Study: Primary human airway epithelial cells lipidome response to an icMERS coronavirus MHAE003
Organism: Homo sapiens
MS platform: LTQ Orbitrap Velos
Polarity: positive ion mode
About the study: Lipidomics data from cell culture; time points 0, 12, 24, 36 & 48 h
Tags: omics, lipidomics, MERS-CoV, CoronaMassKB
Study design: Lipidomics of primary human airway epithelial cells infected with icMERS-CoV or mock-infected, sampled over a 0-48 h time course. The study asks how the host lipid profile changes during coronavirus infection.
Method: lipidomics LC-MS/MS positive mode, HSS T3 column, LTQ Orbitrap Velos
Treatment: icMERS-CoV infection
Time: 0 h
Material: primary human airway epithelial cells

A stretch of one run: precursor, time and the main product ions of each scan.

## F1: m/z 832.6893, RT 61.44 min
strong (>30%): 184.094 648.859 671.865 804.015
medium (5-30%): 185.050 246.242 518.611 630.855 631.935 647.875 670.924 774.788 804.843 815.999 824.402
weak (<5%): 605.731 651.021 773.965

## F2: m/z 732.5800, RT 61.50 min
strong (>30%): 184.073 339.289 340.292
medium (5-30%): 341.295 368.323 393.295 394.297 591.570
weak (<5%): 95.085 125.000 265.252 294.316 295.319 367.321 369.327 392.293

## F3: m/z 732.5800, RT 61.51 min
strong (>30%): 392.425 393.437 394.408 591.756
medium (5-30%): 184.101 340.422 341.394 364.403 365.381 713.818 714.808
weak (<5%): 366.352 367.436 368.448

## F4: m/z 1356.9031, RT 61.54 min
strong (>30%): 414.373 453.178 653.763 668.038 789.014 800.046 812.727 814.087 879.939 1052.030 1067.356 1153.710 1172.699 1194.241 1283.659 1339.667 1340.653 1349.832

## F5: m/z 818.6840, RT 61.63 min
strong (>30%): 184.103 634.818
medium (5-30%): 185.097 801.925
weak (<5%): 186.105 633.875 760.786 790.582

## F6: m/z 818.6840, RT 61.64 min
strong (>30%): 184.207 633.852 800.907
weak (<5%): 632.926 634.870

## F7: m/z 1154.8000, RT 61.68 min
strong (>30%): 362.835 363.790 433.129 497.495 531.606 564.538 634.934 658.680 730.239 803.615 853.918 949.091 978.121 1100.513 1112.387 1131.557 1137.156 1144.240

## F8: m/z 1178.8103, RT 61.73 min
strong (>30%): 382.785 550.765 657.078 661.104 853.959 912.296 1014.980 1016.961 1084.216 1123.454 1127.050 1138.161 1147.439 1161.249 1162.111
medium (5-30%): 462.401 1073.712 1136.279

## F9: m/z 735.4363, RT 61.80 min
strong (>30%): 184.199 322.182 593.847 718.508
medium (5-30%): 185.168 591.722 592.833 594.962 615.819 637.859 689.733 690.843 717.118
weak (<5%): 393.437 467.510 495.535 549.832 716.175

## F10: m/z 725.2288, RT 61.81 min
strong (>30%): 364.387 390.456 681.732 682.723 706.969 707.880
medium (5-30%): 425.472 451.501 577.799 608.870 626.614 627.889 659.982 661.686 666.759 668.813 669.745 708.715

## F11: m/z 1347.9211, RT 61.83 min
strong (>30%): 658.959 983.173 1145.153
medium (5-30%): 453.459 571.985 640.988 821.001 880.156 950.290 1011.339 1055.089 1270.672 1288.514 1303.162 1311.320 1313.880 1325.326 1330.820

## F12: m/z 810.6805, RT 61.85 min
strong (>30%): 146.982 184.073 627.589 751.584
medium (5-30%): 207.997 264.269 605.544 626.583
weak (<5%): 116.880 176.098 205.155 252.268 329.117 362.154 462.230 495.230 505.961 687.138

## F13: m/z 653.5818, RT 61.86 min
strong (>30%): 95.085 106.904 143.148 197.123 271.796 311.297 313.273 327.790 520.129 538.705 597.436 631.012 635.357

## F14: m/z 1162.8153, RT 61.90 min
strong (>30%): 657.853 658.952 675.894 677.036 1001.061 1145.295
medium (5-30%): 641.187 659.788 674.844 757.089 768.789 809.206 820.032 822.889 839.058 996.832 1000.171 1131.127

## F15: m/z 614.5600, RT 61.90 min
strong (>30%): 264.268 265.271
medium (5-30%): 95.084 109.101 121.936 250.255 262.253 266.286 282.278 319.013 325.366 348.006 353.393 359.062 381.423 399.403 427.433 469.527

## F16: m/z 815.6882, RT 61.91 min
strong (>30%): 184.161 632.845
medium (5-30%): 185.043 631.812 656.013 800.024
weak (<5%): 186.059 654.921

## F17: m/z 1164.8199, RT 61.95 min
strong (>30%): 647.964 1147.194 1164.811
medium (5-30%): 258.018 577.598 605.692 661.454 663.169 677.975 738.512 776.499 793.906 924.830 1013.594 1046.374 1091.382 1102.413 1148.033

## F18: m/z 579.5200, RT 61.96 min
strong (>30%): 265.333 266.333
medium (5-30%): 121.099 123.152 135.181 137.151 151.177 163.199 165.185 241.229 267.305 313.384 504.657 560.778
weak (<5%): 152.123 166.194 561.744

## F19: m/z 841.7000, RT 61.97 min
strong (>30%): 184.123 823.951
medium (5-30%): 185.080 186.102 656.791 782.854 783.819
weak (<5%): 781.919

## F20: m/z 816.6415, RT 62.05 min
strong (>30%): 184.227 631.801
medium (5-30%): 185.206 654.885
weak (<5%): 186.197 632.571 799.075

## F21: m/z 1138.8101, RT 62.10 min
strong (>30%): 310.344 404.729 421.504 527.442 649.996 652.847 664.700 683.052 792.443 848.083 892.642 898.567 907.173 976.914 1056.022 1062.189 1108.021 1113.287

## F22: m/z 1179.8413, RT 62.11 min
strong (>30%): 345.174 487.202 569.520 620.585 711.766 804.831 806.584 840.760 842.821 888.802 910.301 911.396 924.955 964.885 1006.241 1150.376 1163.692 1164.304

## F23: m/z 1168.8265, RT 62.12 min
strong (>30%): 682.934 1007.133 1088.551 1151.519 1152.281
medium (5-30%): 379.342 436.751 466.697 494.822 507.267 532.400 582.645 669.815 937.032 988.467 1119.130 1150.702 1160.260

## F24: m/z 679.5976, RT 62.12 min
strong (>30%): 566.347 567.350
medium (5-30%): 184.073 440.204 510.287 511.289 623.413
weak (<5%): 128.014 185.075 284.180 415.314 439.206 441.214 497.273 562.413 605.404 624.535 648.406

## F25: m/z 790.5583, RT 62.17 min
strong (>30%): 184.121 606.762
medium (5-30%): 185.095 186.031 605.773 773.903

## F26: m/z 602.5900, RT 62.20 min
strong (>30%): 264.268
medium (5-30%): 252.268 282.279
weak (<5%): 584.575 602.583

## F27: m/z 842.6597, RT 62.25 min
strong (>30%): 184.155 658.797
medium (5-30%): 185.156 657.802
weak (<5%): 826.032

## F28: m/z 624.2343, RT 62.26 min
strong (>30%): 149.045 221.084 225.043 239.095 295.103 299.061
medium (5-30%): 167.055 227.021 281.051 313.113 355.070 369.121
weak (<5%): 209.011 359.027 605.641 606.655

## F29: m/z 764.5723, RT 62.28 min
strong (>30%): 184.073 266.284 294.315
medium (5-30%): 185.077 186.077 292.300 491.374
weak (<5%): 102.128 106.906 109.102 124.999 320.331 452.476 467.376 575.500 604.755

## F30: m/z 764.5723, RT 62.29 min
strong (>30%): 184.157 465.679 467.685 491.570 575.758 579.771 746.910 747.894
medium (5-30%): 185.154 186.174 577.804 603.820 639.856 640.919 677.779 704.412 729.982 746.009

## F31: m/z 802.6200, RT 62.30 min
strong (>30%): 661.854
medium (5-30%): 184.159 659.816 660.910
weak (<5%): 662.994 784.867

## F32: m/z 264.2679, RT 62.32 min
strong (>30%): 132.146 133.175
medium (5-30%): 97.109 213.808 222.004 237.215 247.084
weak (<5%): 51.900 75.091 75.996 141.111 150.166 194.042 215.038 252.744 261.179

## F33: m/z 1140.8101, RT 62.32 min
strong (>30%): 1123.165
medium (5-30%): 416.694 522.769 536.603 537.607 582.477 633.013 687.264 695.768 714.578 820.954 874.818 923.258 932.722 958.183 979.086 1040.932 1091.194

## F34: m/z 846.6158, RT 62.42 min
strong (>30%): 184.073
medium (5-30%): 185.077 186.077
weak (<5%): 124.999 146.981 264.271 661.605 705.572 787.558

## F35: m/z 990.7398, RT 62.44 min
strong (>30%): 973.155
medium (5-30%): 283.334 388.435 406.271 416.458 577.651 603.874 613.798 631.920 652.790 721.943 750.769 772.863 890.808 902.974 921.803 930.869 974.031

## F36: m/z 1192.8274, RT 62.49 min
strong (>30%): 582.687 706.948 1029.894 1031.099
medium (5-30%): 305.358 568.712 587.333 598.542 606.665 634.633 708.870 793.024 880.946 990.201 1031.855 1163.550 1174.671 1186.080

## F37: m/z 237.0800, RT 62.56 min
strong (>30%): 116.968 195.036
medium (5-30%): 134.978 237.083

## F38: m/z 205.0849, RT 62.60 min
strong (>30%): 149.143 164.146 188.167
medium (5-30%): 109.119 113.875 119.109 121.030 122.995 127.132 136.136 146.164
weak (<5%): 81.892 104.048 147.125 195.983

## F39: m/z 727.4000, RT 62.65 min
strong (>30%): 340.145 353.409 709.474 710.610
medium (5-30%): 181.197 341.136 342.220 350.015 670.909
weak (<5%): 354.433 392.709 595.924 609.885 634.512 671.918 707.958

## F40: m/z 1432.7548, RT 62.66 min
strong (>30%): 505.373 730.496 825.046 925.135 1067.312 1078.077 1142.722 1199.270 1230.646 1238.940 1298.472 1317.477 1322.005 1323.491 1389.098 1401.561 1422.613 1423.256

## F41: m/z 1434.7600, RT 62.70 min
strong (>30%): 1329.019
medium (5-30%): 720.252 869.018 1057.847 1065.031 1069.279 1140.321 1153.082 1186.600 1232.980 1247.145 1318.076 1350.327 1353.291 1362.004 1378.764 1382.139 1419.071

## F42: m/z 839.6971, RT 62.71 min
strong (>30%): 184.180 779.875 780.873
medium (5-30%): 821.935
weak (<5%): 655.886 656.867 698.994 778.964 792.868

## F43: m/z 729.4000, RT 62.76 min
strong (>30%): 390.420 391.422 711.770
medium (5-30%): 354.688 364.449 392.428 669.786 710.651 712.621
weak (<5%): 342.148 344.222 366.364 431.519 524.678 694.837

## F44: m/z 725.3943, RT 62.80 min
strong (>30%): 351.431 708.617
medium (5-30%): 340.158 707.577
weak (<5%): 352.042

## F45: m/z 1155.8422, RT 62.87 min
strong (>30%): 797.054 1138.321
medium (5-30%): 403.251 497.284 498.890 517.597 556.007 561.640 568.673 569.732 575.558 640.972 812.028 829.802 975.399 1016.914 1048.997 1051.846

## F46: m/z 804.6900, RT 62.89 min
strong (>30%): 184.073 761.545
medium (5-30%): 120.966 164.008 185.077 186.078 307.299 493.268 641.588 663.567
weak (<5%): 95.086 121.101 125.000 135.117 145.998 414.273 445.268 681.579

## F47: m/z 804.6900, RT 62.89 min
strong (>30%): 761.758
medium (5-30%): 184.119 185.096 414.397 663.807 681.810 786.962
weak (<5%): 186.129 493.411 511.490 605.746 619.760 680.869 762.652

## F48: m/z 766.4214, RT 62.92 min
strong (>30%): 294.315 295.319 641.602
medium (5-30%): 146.981 164.008 184.073 296.321 625.513 642.605
weak (<5%): 93.069 120.966 264.271 267.285 297.931 309.279 603.525 623.398 640.588

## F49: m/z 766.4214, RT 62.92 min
strong (>30%): 641.846 642.852
medium (5-30%): 493.594 625.829 640.920 707.784 709.810 723.850 747.968 749.012 749.841
weak (<5%): 184.223 466.506 510.690 604.825 643.870 667.798 710.771

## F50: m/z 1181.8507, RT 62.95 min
strong (>30%): 697.007 1165.310
medium (5-30%): 323.837 498.463 571.072 580.553 603.787 672.371 678.268 840.726 859.266 926.894 1020.238 1020.953 1068.670 1123.222 1137.905 1164.240

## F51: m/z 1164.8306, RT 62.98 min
strong (>30%): 661.048 679.055 840.948 1003.290
medium (5-30%): 561.801 599.502 643.253 660.055 680.219 908.843 1002.090 1020.132 1027.852 1067.408 1086.530 1105.007 1117.909 1147.317

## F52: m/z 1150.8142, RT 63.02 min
strong (>30%): 547.482 664.232 664.980 988.860 1132.991
medium (5-30%): 355.661 400.466 426.364 548.513 615.930 644.948 645.809 646.929 665.927 917.564 979.240 1036.070 1047.627

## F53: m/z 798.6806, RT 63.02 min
strong (>30%): 657.819
medium (5-30%): 184.181 618.925 739.864 780.948
weak (<5%): 658.633 738.977 781.907

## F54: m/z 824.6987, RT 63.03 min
strong (>30%): 184.073 641.602
medium (5-30%): 146.981 640.599 765.595

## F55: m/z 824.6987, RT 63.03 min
strong (>30%): 765.847
medium (5-30%): 184.119 683.815 764.876 806.958
weak (<5%): 641.821 766.883

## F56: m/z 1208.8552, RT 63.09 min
strong (>30%): 647.009 723.118 800.815 1046.157 1047.077 1132.970 1191.315 1192.508 1199.668
medium (5-30%): 755.746 887.827 907.135 1027.451 1044.151 1045.221 1108.390 1149.716 1173.114

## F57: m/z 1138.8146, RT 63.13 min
strong (>30%): 518.603 536.596 630.809 652.978 664.705 927.632 939.182 976.922 1021.490 1106.891 1121.387 1122.318
medium (5-30%): 287.352 385.209 590.621 635.787 656.710 838.493

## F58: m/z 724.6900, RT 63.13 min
strong (>30%): 364.374 666.863 681.786 705.935 706.992
medium (5-30%): 538.805 583.542 600.823 605.645 623.794 648.897 667.863 679.634 682.810 690.003 707.885
weak (<5%): 664.882 689.395

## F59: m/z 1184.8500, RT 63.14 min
strong (>30%): 1023.101
medium (5-30%): 510.996 531.159 556.446 731.585 744.675 764.115 814.733 836.177 860.126 861.180 976.098 1025.556 1040.198 1044.173 1125.368 1166.267 1167.193

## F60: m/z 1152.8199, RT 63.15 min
strong (>30%): 549.648 550.729 810.922 1135.384
medium (5-30%): 325.249 552.722 577.770 734.865 778.941 887.334 910.644 948.919 955.156 973.430 1055.263 1065.041 1111.340 1134.249
